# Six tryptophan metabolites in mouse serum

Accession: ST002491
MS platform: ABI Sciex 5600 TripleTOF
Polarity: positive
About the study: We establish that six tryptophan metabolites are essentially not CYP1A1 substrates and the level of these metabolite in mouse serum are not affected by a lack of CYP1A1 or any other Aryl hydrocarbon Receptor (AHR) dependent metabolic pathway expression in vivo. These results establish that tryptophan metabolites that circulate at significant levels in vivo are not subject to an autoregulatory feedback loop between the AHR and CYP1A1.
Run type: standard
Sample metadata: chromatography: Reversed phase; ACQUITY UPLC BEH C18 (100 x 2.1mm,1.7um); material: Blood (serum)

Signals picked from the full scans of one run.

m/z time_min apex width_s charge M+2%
356.2788 2.65 5.1e1 26 - -
257.2480 2.69 6.5e2 86 - -
117.9342 2.69 5.4e2 97 - -
483.3539 2.69 1.4e2 21 - -
216.1280 2.69 9.4e1 24 - -
146.9369 2.69 8.7e1 45 - -
56.0491 2.69 8.3e1 33 - -
177.0901 2.69 7.4e1 26 - -
52.0056 2.69 7.0e1 17 - -
315.1417 2.69 6.9e1 24 - -
124.0732 2.69 5.2e1 43 - -
373.0976 2.73 2.0e2 26 - -
247.8919 2.73 1.1e2 12 - -
352.2385 2.73 8.9e1 38 - -
172.9766 2.73 8.5e1 19 - -
253.9082 2.73 6.1e1 57 - -
194.1178 2.77 7.6e2 12 - -
256.0798 2.77 2.5e2 12 - -
139.0738 2.77 1.6e2 14 - -
369.1967 2.77 1.4e2 24 - -
453.3057 2.77 1.4e2 33 - -
216.0989 2.77 9.7e1 10 - -
108.0811 2.77 9.3e1 10 - -
277.8600 2.77 8.9e1 29 - -
214.9168 2.77 8.0e1 17 - -
228.0858 2.77 7.5e1 14 - -
336.8661 2.77 7.4e1 21 - -
289.1295 2.77 5.8e1 21 - -
276.8973 2.77 5.5e1 50 - -
189.9608 2.81 6.3e2 10 - -
329.1940 2.81 3.1e2 76 - -
234.0992 2.81 2.8e2 10 - -
447.2928 2.81 2.1e2 10 - -
249.1854 2.81 1.9e2 17 - -
307.0875 2.81 1.5e2 33 - -
214.1127 2.81 1.3e2 14 - -
172.9562 2.81 1.3e2 90 - -
223.9895 2.81 1.3e2 29 - -
151.0374 2.81 1.3e2 7 - -
429.2477 2.81 1.3e2 59 - -
186.9783 2.81 1.3e2 29 - -
327.1800 2.81 1.1e2 12 - -
225.9149 2.81 1.0e2 21 - -
167.0689 2.81 9.5e1 21 - -
226.9509 2.81 8.3e1 14 - -
177.9484 2.81 8.1e1 109 - -
107.9493 2.81 7.7e1 12 - -
181.9256 2.81 6.7e1 33 - -
113.0599 2.81 6.5e1 33 - -
141.0900 2.81 5.8e1 21 - -
75.0257 2.85 1.1e3 10 - -
178.1228 2.85 2.4e2 19 - -
276.1203 2.89 2.4e2 12 - -
245.0996 2.89 1.1e2 26 - -
185.0425 2.89 5.7e1 40 - -
151.1122 2.93 7.3e1 62 - -
414.2699 2.97 8.9e1 45 - -
212.0532 2.97 7.8e1 14 - -
314.9042 2.97 5.4e1 29 - -
131.9294 3.01 5.4e2 249 - -
445.2774 3.01 3.9e2 10 - -
343.1751 3.01 3.7e2 12 - -
126.9635 3.01 2.6e2 33 - -
101.9646 3.01 2.3e2 12 - -
269.1361 3.01 2.0e2 12 - -
265.8585 3.01 1.6e2 17 - -
278.8949 3.01 1.6e2 17 - -
184.9229 3.01 1.5e2 10 - -
183.9313 3.01 1.5e2 12 - -
125.9648 3.01 1.5e2 12 - -
272.8768 3.01 1.4e2 10 - -
239.1636 3.01 1.3e2 17 - -
193.9242 3.01 1.3e2 19 - -
115.9385 3.01 1.1e2 12 - -
199.0589 3.01 1.1e2 21 - -
108.9607 3.01 1.0e2 33 - -
171.0986 3.01 9.8e1 26 - -
73.5316 3.01 8.5e1 21 - -
183.9606 3.01 8.4e1 17 - -
171.0637 3.01 8.1e1 74 - -
127.0760 3.01 5.6e1 19 - -
227.0624 3.05 7.5e1 14 - -
213.0736 3.09 8.6e1 36 - -
89.5065 3.09 5.1e1 24 - -
167.1068 3.09 4.9e1 29 - -
273.8861 3.13 5.7e1 14 - -
269.0736 3.17 2.4e2 10 - -
81.9369 3.17 1.7e2 29 - -
395.2613 3.17 1.4e2 29 - -
191.9382 3.17 1.2e2 12 - -
525.3599 3.17 1.2e2 19 - -
533.3310 3.17 1.1e2 17 - -
279.1778 3.17 1.0e2 17 - -
135.9271 3.17 8.4e1 19 - -
109.9432 3.17 7.5e1 33 - -
77.9986 3.17 7.4e1 26 - -
127.9771 3.17 4.1e1 17 - -
165.0890 3.21 5.5e1 17 - -
141.0711 3.25 4.7e1 14 - -
372.1019 3.33 3.1e2 21 - -
